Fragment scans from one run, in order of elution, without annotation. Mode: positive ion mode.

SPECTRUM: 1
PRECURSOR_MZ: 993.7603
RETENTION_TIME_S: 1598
758.5177 47
759.0191 32
993.7582 999
$$$$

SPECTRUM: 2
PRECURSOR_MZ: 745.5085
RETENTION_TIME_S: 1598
226.9523 6
283.2643 51
284.2658 10
309.2795 51
310.2827 13
743.0311 6
743.5293 11
745.5082 999
$$$$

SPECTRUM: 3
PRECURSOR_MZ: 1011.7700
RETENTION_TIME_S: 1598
1009.7498 28
1011.7701 999
$$$$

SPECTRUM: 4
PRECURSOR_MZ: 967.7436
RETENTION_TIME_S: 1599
965.7282 94
967.7431 999
$$$$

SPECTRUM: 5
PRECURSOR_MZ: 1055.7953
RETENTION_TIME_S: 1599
1053.7803 45
1055.7954 999
$$$$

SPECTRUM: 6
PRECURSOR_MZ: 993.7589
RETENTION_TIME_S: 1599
758.5162 56
759.0198 38
993.7586 999
$$$$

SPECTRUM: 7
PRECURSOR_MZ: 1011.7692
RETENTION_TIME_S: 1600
729.5107 17
758.5178 16
1009.7502 27
1011.7700 999
$$$$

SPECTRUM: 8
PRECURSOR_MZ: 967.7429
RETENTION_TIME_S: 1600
965.7254 49
967.7428 999
$$$$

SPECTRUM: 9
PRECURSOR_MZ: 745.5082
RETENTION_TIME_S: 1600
226.9528 7
283.2641 47
284.2682 7
309.2799 41
310.2838 10
743.5323 9
745.5086 999
$$$$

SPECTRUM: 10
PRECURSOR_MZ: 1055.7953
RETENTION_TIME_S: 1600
771.5238 20
773.5367 23
1053.7789 21
1055.7947 999
$$$$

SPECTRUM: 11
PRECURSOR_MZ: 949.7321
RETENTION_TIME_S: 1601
758.5132 44
759.0165 39
949.7330 999
$$$$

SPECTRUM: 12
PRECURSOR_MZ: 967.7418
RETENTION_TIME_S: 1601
685.4919 11
965.7267 25
967.7430 999
$$$$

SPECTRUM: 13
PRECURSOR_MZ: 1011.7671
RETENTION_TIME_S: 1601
729.5074 15
1009.7505 20
1011.7689 999
$$$$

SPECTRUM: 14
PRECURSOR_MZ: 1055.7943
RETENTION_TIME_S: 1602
771.5255 23
773.5355 20
1053.7753 25
1055.7955 999
$$$$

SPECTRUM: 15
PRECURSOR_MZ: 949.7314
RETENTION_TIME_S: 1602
758.5148 28
949.7322 999
$$$$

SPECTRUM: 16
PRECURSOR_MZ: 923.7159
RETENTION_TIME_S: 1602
921.7012 66
923.7185 999
$$$$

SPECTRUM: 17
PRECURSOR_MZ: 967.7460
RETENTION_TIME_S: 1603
965.7238 27
967.7437 999
$$$$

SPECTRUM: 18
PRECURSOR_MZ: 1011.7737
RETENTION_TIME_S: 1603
729.5143 12
1009.7484 26
1011.7693 999
$$$$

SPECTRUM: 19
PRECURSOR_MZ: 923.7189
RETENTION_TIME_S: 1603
921.6996 38
923.7163 999
$$$$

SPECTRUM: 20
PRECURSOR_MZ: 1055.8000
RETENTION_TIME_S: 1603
771.5240 32
773.5356 27
1053.7781 19
1055.7960 999
$$$$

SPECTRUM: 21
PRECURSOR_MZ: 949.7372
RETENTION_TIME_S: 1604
949.7325 999
$$$$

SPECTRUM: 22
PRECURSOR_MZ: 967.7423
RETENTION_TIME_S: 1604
965.7285 19
967.7429 999
$$$$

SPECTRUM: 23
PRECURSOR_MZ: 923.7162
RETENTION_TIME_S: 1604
921.6990 22
923.7182 999
$$$$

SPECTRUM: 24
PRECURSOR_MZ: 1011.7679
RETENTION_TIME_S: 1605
727.4969 14
729.5057 15
1009.7532 28
1011.7698 999
$$$$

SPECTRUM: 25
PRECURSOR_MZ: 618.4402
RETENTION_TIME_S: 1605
583.4194 32
618.4410 999
$$$$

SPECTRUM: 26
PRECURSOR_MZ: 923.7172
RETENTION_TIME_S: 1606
921.6997 22
923.7172 999
$$$$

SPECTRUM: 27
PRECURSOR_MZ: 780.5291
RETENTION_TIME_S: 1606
309.2803 67
745.5079 90
746.0129 54
746.5133 30
747.0130 20
778.5555 15
780.5292 999
$$$$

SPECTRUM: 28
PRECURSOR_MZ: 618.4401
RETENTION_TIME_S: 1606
583.4203 22
583.9219 19
618.4401 999
$$$$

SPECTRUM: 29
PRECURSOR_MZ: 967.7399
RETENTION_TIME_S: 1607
965.7261 30
967.7430 999
$$$$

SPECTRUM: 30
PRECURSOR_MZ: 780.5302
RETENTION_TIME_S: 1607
309.2806 65
310.2848 14
745.5089 21
746.0091 24
778.0552 11
778.5543 10
780.5304 999
$$$$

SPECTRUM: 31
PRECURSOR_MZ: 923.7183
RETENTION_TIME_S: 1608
921.6962 18
923.7172 999
$$$$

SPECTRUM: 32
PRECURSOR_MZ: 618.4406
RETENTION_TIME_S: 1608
583.4168 18
583.9219 19
618.4403 999
$$$$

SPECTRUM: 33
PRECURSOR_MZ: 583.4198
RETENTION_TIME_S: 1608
583.3441 36
583.4191 999
$$$$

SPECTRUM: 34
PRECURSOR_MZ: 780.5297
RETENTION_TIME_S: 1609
309.2801 74
310.2826 19
711.4231 8
745.5078 10
778.0521 13
778.5551 9
780.5298 999
$$$$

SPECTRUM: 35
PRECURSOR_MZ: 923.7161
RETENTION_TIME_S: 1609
921.7011 26
923.7175 999
$$$$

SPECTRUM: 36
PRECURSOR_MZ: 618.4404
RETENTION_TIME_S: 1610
583.4191 55
583.9243 32
618.4406 999
$$$$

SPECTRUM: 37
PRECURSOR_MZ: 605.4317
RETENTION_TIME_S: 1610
604.4234 86
604.9252 66
605.4319 999
$$$$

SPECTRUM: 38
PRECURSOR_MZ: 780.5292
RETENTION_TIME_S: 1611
309.2799 55
310.2833 22
711.4210 9
778.5516 6
780.5297 999
$$$$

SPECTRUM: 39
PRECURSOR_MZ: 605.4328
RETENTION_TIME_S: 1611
604.4203 41
604.9257 39
605.4304 999
605.9328 632
$$$$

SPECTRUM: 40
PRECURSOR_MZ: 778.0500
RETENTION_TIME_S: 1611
95.0854 90
129.9878 105
309.2797 999
310.2824 203
711.4194 125
778.0532 248
$$$$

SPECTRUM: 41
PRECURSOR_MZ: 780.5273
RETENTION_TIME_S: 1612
309.2791 52
310.2828 9
711.4179 8
778.0529 10
780.5296 999
$$$$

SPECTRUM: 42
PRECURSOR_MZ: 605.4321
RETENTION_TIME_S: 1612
604.4234 31
605.4308 999
$$$$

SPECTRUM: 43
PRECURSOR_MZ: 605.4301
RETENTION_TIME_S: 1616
604.4215 27
605.4306 999
$$$$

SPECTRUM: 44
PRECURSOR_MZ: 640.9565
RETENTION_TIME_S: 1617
605.4312 61
605.9354 57
640.9547 999
$$$$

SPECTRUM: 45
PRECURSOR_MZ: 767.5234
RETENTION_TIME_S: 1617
767.5215 999
$$$$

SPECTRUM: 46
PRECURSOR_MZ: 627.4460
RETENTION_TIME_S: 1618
626.4378 59
626.9410 46
627.4459 999
$$$$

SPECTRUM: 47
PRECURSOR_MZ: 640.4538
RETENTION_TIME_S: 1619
605.4319 55
605.9361 40
640.4537 999
$$$$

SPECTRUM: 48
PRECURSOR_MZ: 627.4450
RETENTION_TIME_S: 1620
626.4360 45
626.9393 43
627.4453 999
$$$$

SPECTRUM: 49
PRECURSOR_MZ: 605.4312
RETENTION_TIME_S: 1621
604.4240 38
604.9241 26
605.4315 999
$$$$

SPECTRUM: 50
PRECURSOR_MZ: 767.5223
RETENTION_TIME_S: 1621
767.5219 999
$$$$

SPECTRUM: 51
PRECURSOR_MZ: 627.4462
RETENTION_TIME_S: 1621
626.4355 33
626.9383 23
627.4449 999
$$$$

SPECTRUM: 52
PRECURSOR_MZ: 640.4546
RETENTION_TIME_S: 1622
605.4319 24
605.9343 39
640.4537 999
$$$$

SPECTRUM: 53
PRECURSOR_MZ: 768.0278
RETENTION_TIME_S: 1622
283.2649 31
768.0241 999
$$$$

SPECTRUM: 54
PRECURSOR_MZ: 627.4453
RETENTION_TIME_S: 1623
309.2802 10
311.2960 7
624.9202 7
627.4457 999
$$$$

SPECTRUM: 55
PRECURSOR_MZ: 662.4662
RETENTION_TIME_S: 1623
627.4467 80
627.9507 56
628.4481 44
662.4674 999
$$$$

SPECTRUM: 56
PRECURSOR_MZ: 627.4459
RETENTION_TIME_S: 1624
309.2807 7
311.2952 7
627.4453 999
$$$$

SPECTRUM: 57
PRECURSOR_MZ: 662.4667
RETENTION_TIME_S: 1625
309.2800 15
627.4460 61
627.9485 52
628.4496 23
662.4664 999
$$$$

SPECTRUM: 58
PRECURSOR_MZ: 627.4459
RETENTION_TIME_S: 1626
309.2793 8
311.2969 13
627.4456 999
$$$$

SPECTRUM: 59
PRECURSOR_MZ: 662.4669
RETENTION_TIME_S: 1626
309.2807 13
310.2835 6
337.3107 8
627.4456 38
627.9468 30
628.4478 12
628.9526 7
662.4666 999
$$$$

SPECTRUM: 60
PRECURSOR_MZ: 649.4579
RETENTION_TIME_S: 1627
647.4388 17
647.9440 17
649.4586 999
$$$$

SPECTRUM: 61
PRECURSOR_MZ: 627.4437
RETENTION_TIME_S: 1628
309.2797 10
311.2959 10
627.4454 999
$$$$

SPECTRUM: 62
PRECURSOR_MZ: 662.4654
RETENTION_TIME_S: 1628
309.2792 15
310.2836 5
337.3123 12
627.4462 27
627.9478 25
628.4507 9
662.4667 999
$$$$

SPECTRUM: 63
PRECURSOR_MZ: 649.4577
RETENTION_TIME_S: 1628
309.2802 11
311.2979 10
614.4394 8
647.4434 10
647.9460 11
649.4588 999
$$$$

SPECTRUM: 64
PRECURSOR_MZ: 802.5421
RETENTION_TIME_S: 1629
309.2802 75
310.2826 21
767.5245 15
768.0239 19
800.0688 19
800.5674 13
802.5432 999
$$$$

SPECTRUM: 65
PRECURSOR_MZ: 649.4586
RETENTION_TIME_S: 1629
309.2800 16
311.2956 17
647.4462 6
649.4586 999
$$$$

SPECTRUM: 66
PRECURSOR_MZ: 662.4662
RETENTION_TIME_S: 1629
309.2801 11
337.3115 10
627.4460 24
627.9457 17
628.4485 8
662.4661 999
$$$$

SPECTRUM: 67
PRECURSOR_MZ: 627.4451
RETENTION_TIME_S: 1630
309.2786 5
311.2958 6
627.4453 999
$$$$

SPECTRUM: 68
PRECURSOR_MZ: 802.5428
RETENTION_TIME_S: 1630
309.2802 76
310.2831 22
768.0253 6
800.0682 17
800.5641 17
802.5427 999
$$$$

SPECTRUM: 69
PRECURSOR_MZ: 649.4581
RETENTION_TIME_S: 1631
309.2796 19
310.2841 6
311.2959 18
312.2990 6
649.4581 999
$$$$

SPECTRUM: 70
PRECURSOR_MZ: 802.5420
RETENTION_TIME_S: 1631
95.0868 6
309.2800 86
310.2836 20
767.5224 6
800.0655 16
800.5665 21
802.5431 999
$$$$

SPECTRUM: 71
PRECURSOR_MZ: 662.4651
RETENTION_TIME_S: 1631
309.2798 15
337.3109 10
627.4471 20
627.9460 17
628.4437 7
662.4659 999
$$$$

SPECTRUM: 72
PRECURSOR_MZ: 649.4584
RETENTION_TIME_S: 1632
309.2799 20
311.2953 21
312.2990 7
649.4583 999
$$$$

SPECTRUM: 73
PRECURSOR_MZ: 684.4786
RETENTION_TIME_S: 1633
309.2800 16
649.4600 374
649.9611 308
650.4629 134
650.9634 38
684.4807 999
$$$$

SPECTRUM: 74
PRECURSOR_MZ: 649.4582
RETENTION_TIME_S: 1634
309.2799 20
310.2834 6
311.2957 21
312.2994 6
649.4586 999
$$$$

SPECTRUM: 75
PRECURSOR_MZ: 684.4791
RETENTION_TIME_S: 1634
309.2796 23
337.3098 10
338.3144 9
649.4588 242
649.9606 200
650.4618 75
650.9640 24
684.4796 999
$$$$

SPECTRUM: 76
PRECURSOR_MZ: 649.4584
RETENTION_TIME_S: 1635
309.2798 18
310.2838 6
311.2957 21
312.2993 6
649.4588 999
$$$$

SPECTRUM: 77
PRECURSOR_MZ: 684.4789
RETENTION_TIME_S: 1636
309.2796 14
310.2837 6
337.3110 14
338.3152 6
649.4590 134
649.9604 105
650.4614 43
650.9651 19
651.4624 7
684.4797 999
$$$$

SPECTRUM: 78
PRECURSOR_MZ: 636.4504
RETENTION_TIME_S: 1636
90.9770 63
226.9522 149
283.2643 20
311.2958 16
362.9272 38
634.4562 26
636.4506 999
$$$$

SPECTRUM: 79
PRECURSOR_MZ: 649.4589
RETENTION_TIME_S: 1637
309.2805 20
311.2963 22
312.2991 5
649.4583 999
$$$$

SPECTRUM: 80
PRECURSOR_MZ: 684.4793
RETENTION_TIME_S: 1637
309.2799 21
337.3110 15
649.4574 109
649.9598 82
650.4605 32
650.9637 12
684.4786 999
$$$$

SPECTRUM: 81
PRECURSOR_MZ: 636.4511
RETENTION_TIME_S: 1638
90.9771 57
158.9646 13
226.9519 136
283.2646 23
294.9384 14
311.2957 24
362.9283 34
634.4584 21
636.4493 999
$$$$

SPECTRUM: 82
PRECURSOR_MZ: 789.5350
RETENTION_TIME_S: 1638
283.2638 53
309.2801 39
787.5608 23
789.5349 999
$$$$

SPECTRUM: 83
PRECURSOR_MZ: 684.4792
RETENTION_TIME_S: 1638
309.2802 22
310.2829 7
337.3110 21
649.4587 77
649.9592 50
650.4618 29
650.9637 7
684.4791 999
$$$$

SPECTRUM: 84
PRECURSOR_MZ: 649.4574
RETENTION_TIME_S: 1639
309.2799 15
311.2956 18
312.2985 5
649.4586 999
$$$$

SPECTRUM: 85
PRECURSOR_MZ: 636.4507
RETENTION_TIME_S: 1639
90.9771 49
226.9521 118
283.2642 16
362.9275 37
634.4609 22
636.4509 999
$$$$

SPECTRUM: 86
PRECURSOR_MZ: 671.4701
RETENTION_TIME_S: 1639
85.9976 10
90.9767 21
129.9882 17
226.9525 25
265.9632 50
309.2794 17
311.2959 11
401.9376 11
636.4512 28
636.9527 30
669.4478 12
669.9548 19
671.4707 999
$$$$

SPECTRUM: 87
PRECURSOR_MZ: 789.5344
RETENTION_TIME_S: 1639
226.9511 16
283.2637 39
309.2789 26
787.0529 15
787.5565 16
789.5351 999
$$$$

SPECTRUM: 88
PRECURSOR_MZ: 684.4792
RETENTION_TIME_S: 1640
226.9528 8
337.3111 6
649.4584 112
649.9607 83
650.4617 40
650.9592 14
684.4796 999
$$$$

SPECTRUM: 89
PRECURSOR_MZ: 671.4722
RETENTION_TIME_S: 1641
90.9768 126
158.9646 66
226.9520 232
294.9389 20
362.9272 58
430.9148 44
498.9041 19
636.4498 52
636.9545 38
640.4541 20
671.4719 999
$$$$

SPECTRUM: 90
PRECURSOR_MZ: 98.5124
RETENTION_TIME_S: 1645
55.9345 155
57.9348 129
68.9939 104
72.9374 524
77.9988 667
78.9992 153
81.9377 383
82.9968 424
87.0042 999
88.0048 295
89.0024 100
96.0100 110
96.9999 118
97.0100 135
$$$$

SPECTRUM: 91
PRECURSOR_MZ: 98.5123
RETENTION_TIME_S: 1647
55.9346 123
57.9349 65
68.9935 130
72.9372 383
77.9989 725
78.9990 95
81.9376 358
82.9967 349
87.0043 999
88.0043 187
89.0024 82
96.0095 89
96.9998 92
97.0099 130
$$$$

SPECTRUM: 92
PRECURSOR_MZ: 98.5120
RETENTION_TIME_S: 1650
55.9344 77
57.9345 55
68.9936 94
72.9374 293
77.9989 774
78.9990 107
81.9379 212
82.9969 371
87.0041 999
88.0047 143
89.0028 55
96.0100 122
96.9997 83
97.0100 48
$$$$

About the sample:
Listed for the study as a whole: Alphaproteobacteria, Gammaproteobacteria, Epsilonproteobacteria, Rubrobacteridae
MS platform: maXis
Preparation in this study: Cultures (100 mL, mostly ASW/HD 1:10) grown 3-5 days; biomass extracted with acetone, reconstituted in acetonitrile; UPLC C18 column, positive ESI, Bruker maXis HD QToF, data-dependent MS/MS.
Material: bacterial cells
Method: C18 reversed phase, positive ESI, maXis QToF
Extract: acetone extract of biomass
Study: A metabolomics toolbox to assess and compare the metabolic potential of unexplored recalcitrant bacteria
